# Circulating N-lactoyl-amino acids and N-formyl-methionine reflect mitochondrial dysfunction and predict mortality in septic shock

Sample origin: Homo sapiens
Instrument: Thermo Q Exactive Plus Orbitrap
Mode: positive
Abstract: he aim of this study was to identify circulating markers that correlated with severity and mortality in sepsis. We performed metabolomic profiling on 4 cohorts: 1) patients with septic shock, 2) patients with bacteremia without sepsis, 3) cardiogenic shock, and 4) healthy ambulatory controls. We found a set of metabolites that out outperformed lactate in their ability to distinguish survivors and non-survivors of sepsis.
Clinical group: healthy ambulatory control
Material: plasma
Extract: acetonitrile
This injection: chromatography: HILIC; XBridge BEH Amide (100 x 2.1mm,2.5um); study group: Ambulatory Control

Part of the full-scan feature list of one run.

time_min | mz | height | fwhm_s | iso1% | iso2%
1.40 | 75.055 | 2.5e5 | 5 | - | -
1.43 | 90.091 | 8.5e5 | 5 | - | -
1.43 | 72.081 | 5.5e5 | 5 | - | -
1.45 | 286.144 | 8.8e5 | 4 | - | -
1.45 | 302.139 | 6.4e5 | 4 | - | -
1.45 | 110.060 | 4.3e5 | 5 | - | -
1.45 | 118.086 | 4.0e5 | 10 | - | -
1.45 | 228.196 | 2.9e5 | 5 | - | -
1.46 | 279.232 | 1.0e6 | 5 | - | -
1.46 | 283.108 | 1.0e6 | 6 | - | -
1.46 | 80.050 | 9.7e5 | 6 | - | -
1.46 | 284.116 | 9.1e5 | 5 | - | -
1.46 | 854.569 | 8.5e5 | 5 | 49 | -
1.46 | 285.124 | 7.9e5 | 5 | - | -
1.46 | 172.133 | 7.7e5 | 6 | - | -
1.46 | 299.138 | 5.8e5 | 4 | - | -
1.46 | 856.584 | 4.6e5 | 5 | - | -
1.46 | 281.248 | 4.6e5 | 5 | - | -
1.46 | 131.107 | 4.2e5 | 6 | - | -
1.46 | 198.128 | 3.9e5 | 5 | - | -
1.46 | 224.186 | 3.7e5 | 4 | - | -
1.46 | 299.258 | 3.4e5 | 5 | - | -
1.46 | 575.467 | 3.3e5 | 5 | - | -
1.46 | 142.123 | 3.1e5 | 5 | - | -
1.46 | 583.254 | 3.0e5 | 5 | - | -
1.46 | 289.118 | 3.0e5 | 5 | - | -
1.46 | 577.483 | 2.8e5 | 5 | - | -
1.46 | 592.493 | 2.4e5 | 5 | - | -
1.46 | 297.243 | 2.2e5 | 5 | - | -
1.46 | 361.201 | 2.1e5 | 5 | - | -
1.46 | 130.086 | 2.0e5 | 6 | - | -
1.46 | 146.060 | 1.9e5 | 5 | - | -
1.46 | 128.107 | 1.7e5 | 6 | - | -
1.46 | 93.022 | 8.3e4 | 6 | - | -
1.48 | 816.590 | 6.3e5 | 5 | 53 | -
1.48 | 828.551 | 5.2e5 | 5 | - | -
1.48 | 92.843 | 3.9e5 | 6 | - | -
1.48 | 87.397 | 3.5e5 | 8 | - | -
1.48 | 774.544 | 3.1e5 | 6 | 79 | -
1.48 | 92.508 | 1.9e5 | 6 | - | -
1.48 | 227.164 | 1.4e5 | 5 | - | -
1.50 | 792.552 | 9.4e5 | 7 | 42 | -
1.50 | 820.584 | 8.4e5 | 8 | 64 | -
1.50 | 89.952 | 8.1e5 | 5 | - | -
1.50 | 90.176 | 8.1e5 | 6 | - | -
1.50 | 92.731 | 7.9e5 | 5 | - | -
1.50 | 822.597 | 5.6e5 | 7 | 40 | -
1.50 | 776.559 | 4.7e5 | 6 | 46 | -
1.50 | 325.249 | 4.1e5 | 6 | - | -
1.50 | 85.173 | 3.4e5 | 6 | - | -
1.50 | 88.288 | 3.1e5 | 6 | - | -
1.50 | 363.216 | 2.9e5 | 6 | - | -
1.50 | 840.622 | 2.7e5 | 13 | - | -
1.50 | 848.613 | 2.7e5 | 8 | - | -
1.50 | 846.598 | 2.1e5 | 5 | - | -
1.50 | 92.955 | 1.5e5 | 7 | - | -
1.50 | 85.285 | 1.5e5 | 7 | - | -
1.50 | 71.072 | 1.0e5 | 7 | - | -
1.52 | 750.543 | 8.4e5 | 8 | 52 | -
1.52 | 84.619 | 7.4e5 | 5 | - | -
1.52 | 748.526 | 7.2e5 | 7 | 67 | -
1.52 | 89.615 | 6.9e5 | 6 | - | -
1.52 | 752.558 | 6.7e5 | 8 | 44 | -
1.52 | 125.000 | 6.3e5 | 5 | - | -
1.52 | 752.522 | 4.0e5 | 6 | 38 | -
1.52 | 778.574 | 3.8e5 | 7 | 51 | -
1.52 | 740.558 | 3.3e5 | 7 | 45 | -
1.52 | 86.725 | 2.7e5 | 6 | - | -
1.52 | 195.639 | 2.6e5 | 6 | - | -
1.52 | 824.613 | 2.5e5 | 7 | - | -
1.52 | 738.543 | 1.8e5 | 5 | - | -
1.54 | 770.567 | 8.1e5 | 8 | 58 | -
1.54 | 764.522 | 7.7e5 | 7 | 37 | -
1.54 | 724.526 | 6.4e5 | 7 | 46 | -
1.54 | 766.538 | 5.7e5 | 7 | 42 | -
1.54 | 754.572 | 3.7e5 | 6 | - | -
1.54 | 800.613 | 3.3e5 | 8 | - | -
1.54 | 726.542 | 3.2e5 | 5 | - | -
1.54 | 90.289 | 3.2e5 | 7 | - | -
1.54 | 716.558 | 3.1e5 | 6 | 53 | -
1.54 | 796.524 | 2.5e5 | 12 | - | -
1.54 | 178.086 | 2.3e5 | 5 | - | -
1.54 | 90.400 | 2.0e5 | 7 | - | -
1.54 | 86.095 | 1.6e5 | 9 | - | -
1.54 | 85.841 | 1.2e5 | 7 | - | -
1.54 | 82.506 | 1.2e5 | 7 | - | -
1.56 | 137.071 | 1.0e6 | 9 | - | -
1.56 | 135.102 | 8.0e5 | 6 | - | -
1.56 | 211.144 | 7.6e5 | 8 | - | -
1.56 | 98.984 | 6.8e5 | 7 | - | -
1.56 | 189.639 | 5.7e5 | 8 | - | -
1.56 | 740.522 | 5.7e5 | 6 | 46 | -
1.56 | 81.393 | 5.0e5 | 7 | - | -
1.56 | 742.537 | 4.7e5 | 7 | - | -
1.56 | 184.068 | 4.3e5 | 11 | - | -
1.56 | 718.573 | 4.0e5 | 7 | 51 | -
1.56 | 728.522 | 3.7e5 | 5 | - | -
1.56 | 84.731 | 3.4e5 | 8 | - | -
1.56 | 759.271 | 2.3e5 | 7 | - | -
1.56 | 81.169 | 2.3e5 | 6 | - | -
1.56 | 189.890 | 2.1e5 | 8 | - | -
1.56 | 431.316 | 1.9e5 | 7 | - | -
1.56 | 191.081 | 1.8e5 | 9 | - | -
1.56 | 850.668 | 1.0e5 | 11 | - | -
1.58 | 746.604 | 7.4e5 | 9 | 54 | -
1.58 | 704.523 | 6.9e5 | 6 | 55 | -
1.58 | 130.065 | 6.9e5 | 11 | 13 | -
1.58 | 175.087 | 6.1e5 | 30 | - | -
1.58 | 196.085 | 5.8e5 | 6 | - | -
1.58 | 716.523 | 5.4e5 | 6 | 33 | -
1.58 | 678.506 | 3.7e5 | 5 | - | -
1.58 | 720.552 | 3.2e5 | 7 | - | -
1.58 | 718.537 | 2.9e5 | 6 | - | -
1.58 | 87.622 | 2.1e5 | 7 | - | -
1.58 | 81.617 | 1.5e5 | 7 | - | -
1.58 | 168.102 | 1.1e5 | 8 | - | -
1.60 | 256.300 | 5.1e5 | 7 | - | -
1.60 | 86.096 | 3.5e5 | 11 | - | -
1.60 | 329.232 | 3.4e5 | 5 | - | -
1.60 | 300.134 | 3.2e5 | 16 | - | -
1.60 | 268.154 | 2.9e5 | 4 | - | -
1.60 | 143.107 | 2.5e5 | 6 | - | -
1.60 | 272.222 | 2.4e5 | 5 | - | -
1.60 | 84.505 | 1.8e5 | 11 | - | -
1.60 | 547.219 | 1.4e5 | 7 | - | -
1.60 | 772.549 | 1.3e5 | 7 | - | -
1.62 | 904.590 | 8.6e5 | 4 | 59 | -
1.62 | 77.949 | 7.2e5 | 4 | - | -
1.62 | 774.563 | 6.6e5 | 5 | 71 | -
1.62 | 809.649 | 6.5e5 | 6 | - | -
1.62 | 727.574 | 6.3e5 | 4 | - | -
1.62 | 436.254 | 5.9e5 | 5 | - | -
1.62 | 405.367 | 5.1e5 | 4 | - | -
1.62 | 627.535 | 4.8e5 | 5 | - | -
1.62 | 647.512 | 4.4e5 | 4 | - | -
1.62 | 78.285 | 4.4e5 | 4 | - | -
1.62 | 422.326 | 4.4e5 | 4 | - | -
1.62 | 414.358 | 4.3e5 | 4 | - | -
1.62 | 197.128 | 4.1e5 | 7 | - | -
1.62 | 386.326 | 3.9e5 | 4 | - | -
1.62 | 396.310 | 3.5e5 | 4 | - | -
1.62 | 75.059 | 3.3e5 | 4 | - | -
1.62 | 464.285 | 2.8e5 | 5 | - | -
1.62 | 78.061 | 2.8e5 | 4 | - | -
1.62 | 603.535 | 2.7e5 | 4 | - | -
1.62 | 358.278 | 2.6e5 | 4 | - | -
1.62 | 715.575 | 2.5e5 | 4 | - | -
1.62 | 755.607 | 2.4e5 | 6 | - | -
1.62 | 167.107 | 2.3e5 | 6 | - | -
1.62 | 81.064 | 2.2e5 | 4 | - | -
1.62 | 592.470 | 2.0e5 | 5 | - | -
1.62 | 384.311 | 1.8e5 | 5 | - | -
1.62 | 880.590 | 1.8e5 | 6 | - | -
1.62 | 725.558 | 1.7e5 | 6 | - | -
1.62 | 800.672 | 1.7e5 | 5 | - | -
1.62 | 446.326 | 1.6e5 | 4 | - | -
1.62 | 781.618 | 1.5e5 | 4 | - | -
1.62 | 841.624 | 1.5e5 | 13 | - | -
1.62 | 876.559 | 1.2e5 | 5 | - | -
1.62 | 124.076 | 1.1e5 | 5 | - | -
1.64 | 80.049 | 1.0e6 | 19 | - | -
1.64 | 816.621 | 8.7e5 | 11 | 58 | -
1.64 | 552.403 | 5.1e5 | 6 | 49 | -
1.64 | 118.086 | 4.7e5 | 12 | - | -
1.64 | 394.295 | 4.1e5 | 4 | - | -
1.64 | 506.360 | 3.5e5 | 11 | - | -
1.64 | 844.653 | 3.2e5 | 13 | 41 | -
1.64 | 842.636 | 1.9e5 | 12 | - | -
1.64 | 156.102 | 1.9e5 | 8 | - | -
1.64 | 380.361 | 1.7e5 | 5 | - | -
1.64 | 564.438 | 1.3e5 | 5 | - | -
1.64 | 105.037 | 1.2e5 | 5 | - | -
1.64 | 315.134 | 1.1e5 | 7 | - | -
1.64 | 152.128 | 9.7e4 | 7 | - | -
1.64 | 210.112 | 9.7e4 | 7 | - | -
1.66 | 550.387 | 1.0e6 | 6 | 28 | -
1.66 | 285.124 | 6.8e5 | 8 | 18 | -
1.66 | 572.370 | 5.4e5 | 6 | - | -
1.66 | 158.118 | 2.2e5 | 8 | - | -
1.66 | 125.071 | 2.2e5 | 8 | - | -
1.66 | 184.060 | 2.0e5 | 6 | - | -
1.66 | 221.092 | 1.2e5 | 21 | - | -
1.68 | 466.329 | 4.8e5 | 5 | - | -
1.68 | 538.386 | 3.6e5 | 5 | - | -
1.70 | 582.423 | 9.6e5 | 5 | - | -
1.70 | 400.196 | 6.9e5 | 4 | - | -
1.70 | 566.322 | 4.5e5 | 5 | - | -
1.70 | 464.313 | 4.4e5 | 5 | - | -
1.70 | 602.393 | 3.2e5 | 7 | - | -
1.70 | 536.371 | 2.9e5 | 5 | - | -
1.70 | 804.455 | 1.5e5 | 7 | - | -
1.70 | 504.345 | 1.4e5 | 9 | - | -
1.70 | 271.242 | 1.3e5 | 25 | - | -
1.70 | 500.320 | 9.0e4 | 12 | - | -
1.72 | 580.409 | 6.6e5 | 6 | 35 | -
1.72 | 438.297 | 6.6e5 | 5 | - | -
1.72 | 478.329 | 4.4e5 | 8 | - | -
1.72 | 302.215 | 3.3e5 | 6 | - | -
1.72 | 366.264 | 2.6e5 | 5 | - | -
1.72 | 130.083 | 2.1e5 | 6 | - | -
